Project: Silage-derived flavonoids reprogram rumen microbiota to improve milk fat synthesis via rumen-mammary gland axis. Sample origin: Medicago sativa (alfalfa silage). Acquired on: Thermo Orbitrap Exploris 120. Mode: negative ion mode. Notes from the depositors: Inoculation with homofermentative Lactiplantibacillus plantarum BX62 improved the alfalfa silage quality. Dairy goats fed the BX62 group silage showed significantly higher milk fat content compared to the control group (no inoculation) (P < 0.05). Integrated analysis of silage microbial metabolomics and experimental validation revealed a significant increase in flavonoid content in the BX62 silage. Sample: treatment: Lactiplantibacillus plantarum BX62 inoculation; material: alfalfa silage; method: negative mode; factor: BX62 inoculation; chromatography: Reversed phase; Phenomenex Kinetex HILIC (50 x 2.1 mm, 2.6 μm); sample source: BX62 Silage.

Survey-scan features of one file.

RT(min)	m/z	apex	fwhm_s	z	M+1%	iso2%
3.53	641.206	1.0e6	2	-	-	-
3.53	271.023	1.0e6	2	-	-	-
3.53	336.147	1.0e6	3	-	-	-
3.53	77.347	9.8e5	3	-	-	-
3.53	428.222	8.4e6	4	2	55	-
3.53	519.242	4.4e6	4	1	28	-
3.53	619.154	3.3e6	4	1	38	-
3.53	519.207	2.9e6	3	-	-	-
3.53	257.138	2.8e6	3	-	-	-
3.53	949.486	2.5e6	3	2	141	-
3.53	942.460	2.5e6	3	2	138	-
3.53	515.248	2.3e6	5	-	-	-
3.53	1041.491	2.2e6	2	2	85	-
3.53	749.169	2.0e6	3	1	49	-
3.53	489.048	1.4e6	4	-	-	-
3.53	420.707	1.4e6	6	-	-	-
3.54	361.222	4.5e6	5	1	21	-
3.54	795.916	3.7e6	2	1	50	-
3.54	449.146	1.8e6	4	-	-	-
3.54	139.112	1.8e6	2	-	-	-
3.54	517.226	1.7e6	4	-	-	-
3.54	671.268	1.7e6	4	-	-	-
3.54	347.176	1.7e6	3	-	-	-
3.54	523.245	1.5e6	4	-	-	-
3.54	250.071	1.1e6	14	-	-	-
3.54	243.159	1.1e6	6	-	-	-
3.54	348.110	1.0e6	3	-	-	-
3.54	355.138	1.0e6	4	-	-	-
3.54	384.237	7.4e6	4	1	25	-
3.54	957.506	6.5e6	4	1	63	13
3.54	374.162	1.9e6	3	-	-	-
3.54	599.212	1.6e6	2	-	-	-
3.54	877.964	1.2e6	2	-	-	-
3.54	429.225	1.1e6	2	-	-	-
3.55	304.121	3.8e6	4	-	-	-
3.55	285.075	1.8e6	3	-	-	-
3.55	825.201	1.6e6	5	-	-	-
3.55	461.050	1.5e6	3	-	-	-
3.55	637.117	1.1e6	2	-	-	-
3.55	663.372	1.1e6	2	-	-	-
3.55	349.175	1.0e6	5	-	-	-
3.55	625.778	1.0e6	2	-	-	-
3.56	456.258	6.4e6	4	1	27	-
3.56	1011.216	5.3e6	2	1	61	20
3.56	230.139	3.4e6	3	-	-	-
3.56	601.133	2.8e6	2	1	40	-
3.56	547.143	2.6e6	5	-	-	-
3.56	711.110	2.1e6	1	-	-	-
3.56	272.185	1.9e6	3	-	-	-
3.56	430.226	1.6e6	7	-	-	-
3.56	344.243	1.1e6	2	-	-	-
3.56	657.289	1.0e6	3	-	-	-
3.56	638.302	9.8e5	5	-	-	-
3.56	314.159	9.7e5	3	-	-	-
3.56	343.044	7.6e6	4	1	19	-
3.56	492.245	7.1e6	3	2	52	-
3.56	421.316	4.1e6	3	1	28	-
3.56	471.239	3.9e6	3	2	63	-
3.56	428.263	3.7e6	4	-	-	-
3.56	165.055	3.1e6	3	-	-	-
3.56	181.050	2.2e6	3	-	-	-
3.56	313.071	1.9e6	2	-	-	-
3.56	435.186	1.5e6	3	-	-	-
3.56	257.102	1.5e6	4	-	-	-
3.56	486.591	1.2e6	2	-	-	-
3.57	373.055	6.5e6	4	1	20	-
3.57	767.143	5.2e6	5	1	39	-
3.57	377.068	2.4e6	5	2	39	-
3.57	193.086	2.4e6	2	-	-	-
3.57	422.274	1.7e6	7	-	-	-
3.57	293.102	1.5e6	4	-	-	-
3.57	363.192	1.3e6	5	-	-	-
3.57	694.282	1.2e6	2	-	-	-
3.57	257.175	1.1e6	8	-	-	-
3.57	697.208	1.1e6	2	-	-	-
3.57	296.095	1.0e6	3	-	-	-
3.57	521.259	1.0e6	2	-	-	-
3.57	315.216	8.0e6	3	1	18	-
3.57	419.300	7.5e6	7	1	25	-
3.57	395.255	5.7e6	5	1	21	28
3.57	359.278	2.7e6	10	-	-	-
3.57	385.222	2.2e6	11	-	-	-
3.57	692.123	2.1e6	2	-	-	-
3.57	340.067	1.6e6	3	-	-	-
3.57	683.282	1.5e6	3	2	69	-
3.57	361.083	1.4e6	5	2	52	-
3.57	985.496	1.3e6	4	-	-	-
3.57	941.473	1.2e6	6	-	-	-
3.57	603.301	1.1e6	15	-	-	-
3.57	417.248	9.8e5	6	-	-	-
3.57	801.150	9.7e5	5	-	-	-
3.57	432.294	9.5e5	3	-	-	-
3.58	981.205	6.8e6	2	1	48	23
3.58	645.122	5.8e6	4	1	40	-
3.58	187.133	5.8e6	3	-	-	-
3.58	313.201	5.2e6	4	1	18	-
3.58	571.123	1.7e6	1	-	-	-
3.58	579.253	1.7e6	4	-	-	-
3.58	333.609	1.6e6	4	-	-	-
3.58	355.175	1.5e6	14	-	-	-
